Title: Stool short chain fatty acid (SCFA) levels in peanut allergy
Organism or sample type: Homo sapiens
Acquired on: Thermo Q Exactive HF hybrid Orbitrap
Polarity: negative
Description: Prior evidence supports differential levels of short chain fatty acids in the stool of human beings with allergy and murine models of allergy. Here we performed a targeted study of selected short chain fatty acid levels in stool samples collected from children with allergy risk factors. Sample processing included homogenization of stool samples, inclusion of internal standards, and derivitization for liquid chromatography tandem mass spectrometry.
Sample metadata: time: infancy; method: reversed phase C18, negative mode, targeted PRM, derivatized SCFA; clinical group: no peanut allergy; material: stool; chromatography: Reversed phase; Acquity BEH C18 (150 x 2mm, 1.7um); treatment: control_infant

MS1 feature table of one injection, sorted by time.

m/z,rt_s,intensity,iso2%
256.955,310,6.0e3,-
308.998,311,6.9e3,-
211.992,311,6.8e3,-
326.075,311,6.1e3,-
172.867,311,6.1e3,-
291.008,311,5.9e3,-
319.810,311,5.6e3,-
191.867,311,5.6e3,-
299.056,311,7.4e3,-
345.865,311,6.6e3,-
237.908,311,6.7e3,-
264.890,311,5.7e3,-
186.892,311,5.6e3,-
242.887,312,6.6e3,-
200.890,312,6.1e3,-
162.998,312,5.7e3,-
268.113,312,5.7e3,-
272.035,312,9.1e3,-
174.997,312,7.2e3,-
273.924,312,6.7e3,-
252.997,312,5.9e3,-
222.899,313,6.0e3,-
309.121,313,1.9e4,-
265.095,313,2.1e4,-
255.882,313,6.3e3,-
155.045,313,5.6e3,-
216.909,313,5.9e3,-
308.998,313,5.7e3,-
411.855,313,5.6e3,-
167.020,313,5.5e3,-
200.998,314,5.9e3,-
218.934,314,5.8e3,-
280.105,314,8.6e3,-
174.828,314,6.3e3,-
210.983,314,5.8e3,-
196.852,314,5.7e3,-
179.902,314,5.5e3,-
207.984,314,8.4e3,-
174.997,314,6.5e3,-
266.851,315,6.1e3,-
359.853,315,5.8e3,-
218.869,315,5.5e3,-
246.937,315,6.3e3,-
249.942,315,7.1e3,-
181.838,315,5.8e3,-
334.881,315,5.6e3,-
194.933,315,5.6e3,-
327.860,316,8.1e3,-
359.872,316,7.9e3,-
185.027,316,7.3e3,-
199.047,316,6.1e3,-
179.892,316,6.0e3,-
207.985,316,8.0e3,-
195.927,316,6.6e3,-
290.854,316,5.7e3,-
261.814,316,5.6e3,-
168.980,317,6.7e3,-
174.997,317,7.6e3,-
318.875,317,7.3e3,-
294.110,317,1.2e4,-
287.913,317,6.7e3,-
174.929,317,5.5e3,-
225.062,317,7.9e3,-
222.984,318,7.4e3,-
208.840,318,6.6e3,-
317.831,318,6.2e3,-
169.050,318,6.2e3,-
372.903,318,6.1e3,-
235.962,318,5.6e3,-
261.880,318,5.6e3,-
288.937,318,7.4e3,-
248.919,318,7.0e3,-
179.902,318,6.4e3,-
200.998,318,5.6e3,-
248.887,318,7.4e3,-
194.906,318,6.9e3,-
420.274,319,1.2e4,-
446.907,319,7.8e3,-
294.986,319,6.3e3,-
174.828,319,6.3e3,-
161.935,319,5.6e3,-
235.990,319,2.0e4,-
207.984,319,1.0e4,-
174.997,319,8.1e3,-
182.977,319,6.3e3,-
166.894,319,5.9e3,-
187.097,319,5.7e3,-
283.954,320,7.7e3,-
225.107,320,6.2e3,-
188.907,320,6.0e3,-
194.927,320,5.9e3,-
259.910,320,6.2e3,-
239.887,320,5.9e3,-
235.861,321,2.0e4,-
208.840,321,6.1e3,-
151.012,321,5.6e3,-
155.045,321,5.6e3,-
174.915,321,8.4e3,-
268.094,321,6.0e3,-
298.941,321,6.0e3,-
186.934,321,6.3e3,-
309.914,321,6.2e3,-
238.083,321,1.0e4,-
216.919,321,5.8e3,-
328.090,322,1.3e4,-
379.821,322,6.2e3,-
237.888,322,5.7e3,-
207.984,322,1.0e4,-
257.006,322,6.9e3,-
167.020,322,5.5e3,-
235.990,322,2.0e4,-
174.997,322,7.6e3,-
219.009,322,6.3e3,-
252.996,322,5.6e3,-
301.071,322,1.6e4,-
452.924,322,8.4e3,-
200.998,323,6.9e3,-
172.831,323,6.8e3,-
263.104,323,6.1e3,-
179.034,323,7.9e3,-
374.907,323,7.8e3,-
319.888,323,5.5e3,-
307.917,323,7.9e3,-
176.952,323,9.0e3,-
309.914,323,6.1e3,-
231.863,323,5.8e3,-
261.880,323,5.8e3,-
362.942,324,6.2e3,-
302.991,324,5.7e3,-
199.047,324,5.5e3,-
308.917,324,7.5e3,-
186.914,324,5.5e3,-
174.997,325,7.5e3,-
313.872,325,5.6e3,-
282.074,325,1.2e4,-
236.887,325,5.9e3,-
188.907,325,5.8e3,-
359.853,325,5.6e3,-
228.903,326,7.9e3,-
179.892,326,6.3e3,-
254.990,326,5.5e3,-
185.006,326,7.2e3,-
169.050,326,6.4e3,-
154.014,326,5.8e3,-
207.012,326,8.8e3,-
289.068,327,6.3e3,-
191.931,327,6.2e3,-
235.990,327,1.9e4,-
256.955,327,8.2e3,-
217.013,327,6.0e3,-
436.978,328,1.7e4,-
174.997,328,7.3e3,-
323.965,328,7.0e3,-
219.923,328,6.6e3,-
187.097,328,6.4e3,-
218.989,328,5.8e3,-
323.993,328,5.6e3,-
342.004,328,3.3e4,-
384.910,328,2.2e4,-
386.907,328,1.7e4,-
282.027,328,1.4e4,-
324.954,328,1.2e4,-
254.892,328,1.1e4,-
321.967,328,1.1e4,-
265.951,328,1.0e4,-
325.993,328,9.3e3,-
221.004,328,5.8e3,-
330.988,328,5.8e3,-
163.039,328,5.7e3,-
394.939,328,2.2e4,-
396.936,328,2.2e4,-
360.043,328,1.5e4,-
191.019,328,1.3e4,-
354.026,328,1.2e4,-
348.933,328,1.1e4,-
414.996,328,1.1e4,-
358.962,328,9.9e3,-
338.049,328,8.8e3,-
350.930,328,7.8e3,-
322.036,328,2.2e4,-
235.863,328,1.9e4,-
322.045,328,1.9e4,-
255.026,328,8.5e3,-
251.015,328,7.7e3,-
222.906,328,6.9e3,-
237.888,328,5.8e3,-
213.082,328,5.6e3,-
404.968,329,9.3e3,-
308.100,329,8.9e3,-
266.924,329,5.9e3,-
388.904,329,7.4e3,-
168.906,329,6.9e3,-
182.977,329,6.1e3,-
252.997,329,5.9e3,-
186.914,329,5.6e3,-
195.924,329,7.1e3,-
323.901,329,6.4e3,-
222.916,329,6.2e3,-
219.931,329,6.2e3,-
165.055,329,6.0e3,-
359.872,329,5.8e3,-
256.890,330,9.2e3,-
291.875,330,6.6e3,-
233.004,330,5.6e3,-
218.015,330,2.1e4,-
235.991,330,1.9e4,-
304.907,330,7.7e3,-
166.926,330,6.7e3,-
186.934,330,6.7e3,-
295.882,330,5.9e3,-
368.890,330,7.6e3,-
174.997,330,7.3e3,-
191.931,330,6.0e3,-
242.875,330,5.8e3,-
366.172,331,9.6e3,-
212.911,331,5.8e3,-
166.894,331,5.7e3,-
160.982,331,5.5e3,-
276.932,331,2.8e4,-
254.990,331,6.5e3,-
278.930,332,1.6e4,-
252.132,332,9.0e3,-
311.852,332,6.8e3,-
178.025,332,6.3e3,-
233.911,332,6.2e3,-
199.936,332,5.8e3,-
331.023,332,5.7e3,-
231.871,332,6.1e3,-
248.029,333,1.4e4,-
274.061,333,7.3e3,-
210.884,333,5.9e3,-
209.066,333,7.3e3,-
256.955,333,6.0e3,-
383.025,333,9.4e3,-
176.922,333,6.2e3,-
210.897,333,6.1e3,-
194.905,333,6.0e3,-
174.828,333,5.5e3,-
338.044,333,6.6e3,-
282.110,333,6.3e3,-
218.854,333,6.0e3,-
199.047,333,5.5e3,-
353.988,334,1.7e4,-
432.962,334,1.6e4,-
235.863,334,1.5e4,-
322.055,334,1.4e4,-
410.020,334,1.1e4,-
371.992,334,1.0e4,-
235.056,334,9.4e3,-
173.023,334,8.9e3,-
327.860,334,6.1e3,-
421.976,334,1.1e4,-
258.819,334,9.3e3,-
445.997,334,8.1e3,-
166.926,334,7.8e3,-
160.915,334,7.1e3,-
358.983,334,1.7e4,-
236.759,334,1.6e4,-
185.081,334,1.1e4,-
380.991,334,1.0e4,-
301.079,334,7.8e3,-
198.885,334,7.4e3,-
191.931,334,6.6e3,-
378.009,335,2.5e4,-
414.902,335,2.0e4,-
456.026,335,1.7e4,-
372.022,335,1.7e4,-
352.988,335,1.5e4,-
492.974,335,1.5e4,-
336.016,335,1.3e4,-
294.035,335,1.3e4,-
366.056,335,9.7e3,-
321.048,335,9.3e3,-
172.831,335,8.1e3,-
348.954,335,7.8e3,-
360.981,335,7.6e3,-
263.104,335,7.3e3,-
312.909,335,7.2e3,-
349.013,335,6.9e3,-
222.899,335,6.4e3,-
159.886,335,6.3e3,-
399.994,335,2.3e4,-
366.043,335,1.8e4,-
336.025,335,1.7e4,-
414.996,335,1.6e4,-
450.009,335,1.4e4,-
422.934,335,1.4e4,-
380.006,335,1.3e4,-
205.029,335,1.3e4,-
404.003,335,1.0e4,-
386.957,335,8.8e3,-
370.962,335,8.3e3,-
434.959,335,7.4e3,-
355.984,335,7.2e3,-
482.945,335,6.8e3,-
403.879,335,6.7e3,-
369.999,335,6.5e3,-
334.881,335,5.8e3,-
361.989,335,5.7e3,-
202.929,335,5.5e3,-
350.980,335,1.8e4,-
239.087,335,1.4e4,-
367.980,335,9.2e3,-
351.043,335,7.6e3,-
173.996,335,7.1e3,-
261.813,335,7.0e3,-
171.019,335,6.4e3,-
155.045,335,5.5e3,-
208.073,335,2.7e4,-
464.973,335,2.0e4,-
359.991,335,1.3e4,-
489.015,335,1.2e4,-
207.008,335,8.8e3,-
168.905,335,7.9e3,-
394.991,335,7.0e3,-
225.107,335,5.7e3,-
412.905,336,1.9e4,-
486.955,336,1.4e4,-
401.989,336,1.1e4,-
408.939,336,1.0e4,-
317.007,336,9.5e3,-
332.004,336,9.2e3,-
237.036,336,6.9e3,-
191.931,336,6.7e3,-
440.996,336,6.7e3,-
217.854,336,6.2e3,-
202.997,336,5.8e3,-
214.048,336,6.2e3,-
228.994,336,6.3e3,-
217.884,337,8.9e3,-
163.846,337,6.7e3,-
219.923,337,5.7e3,-
314.874,337,5.5e3,-
317.831,337,1.0e4,-
315.834,337,9.8e3,-
265.887,337,8.6e3,-
219.009,337,8.2e3,-
174.914,337,8.2e3,-
305.918,337,7.0e3,-
242.990,337,6.7e3,-
269.915,337,5.8e3,-
194.855,338,7.0e3,-
311.875,338,6.7e3,-
291.884,338,6.4e3,-
198.885,338,7.7e3,-
268.094,338,2.2e4,-
330.900,338,8.5e3,-
177.865,338,8.0e3,-
283.954,338,6.9e3,-
311.852,338,5.8e3,-
263.856,338,5.5e3,-
174.997,339,8.0e3,-
321.912,339,7.7e3,-
307.917,339,5.6e3,-
292.909,339,8.0e3,-
249.942,339,7.0e3,-
249.964,339,6.3e3,-
235.864,340,1.5e4,-
179.034,340,6.8e3,-
172.867,340,6.7e3,-
161.045,340,6.7e3,-
290.854,340,6.3e3,-
235.990,340,1.9e4,-
181.937,340,8.0e3,-
368.890,340,7.1e3,-
337.889,340,6.7e3,-
187.097,340,6.5e3,-
243.947,340,9.2e3,-
363.870,340,7.9e3,-
156.925,340,7.9e3,-
237.898,340,7.2e3,-
155.873,340,1.0e4,-
222.911,340,9.1e3,-
173.944,340,8.0e3,-
272.921,340,6.9e3,-
168.980,340,6.4e3,-
240.911,341,9.3e3,-
259.934,341,9.2e3,-
239.129,341,8.5e3,-
157.086,341,7.0e3,-
163.039,341,5.9e3,-
355.894,341,5.7e3,-
257.006,341,1.2e4,-
154.898,341,1.0e4,-
248.900,341,9.5e3,-
424.819,341,8.8e3,-
207.878,341,8.2e3,-
267.887,341,7.0e3,-
265.951,341,1.3e4,-
176.952,341,1.0e4,-
249.020,341,9.3e3,-
452.067,341,8.3e3,-
297.962,342,2.6e4,-
154.014,342,1.0e4,-
236.999,342,9.4e3,-
162.998,342,1.4e4,-
160.916,342,1.3e4,-
320.891,342,1.1e4,-
153.063,342,2.1e4,-
196.343,342,9.3e3,-
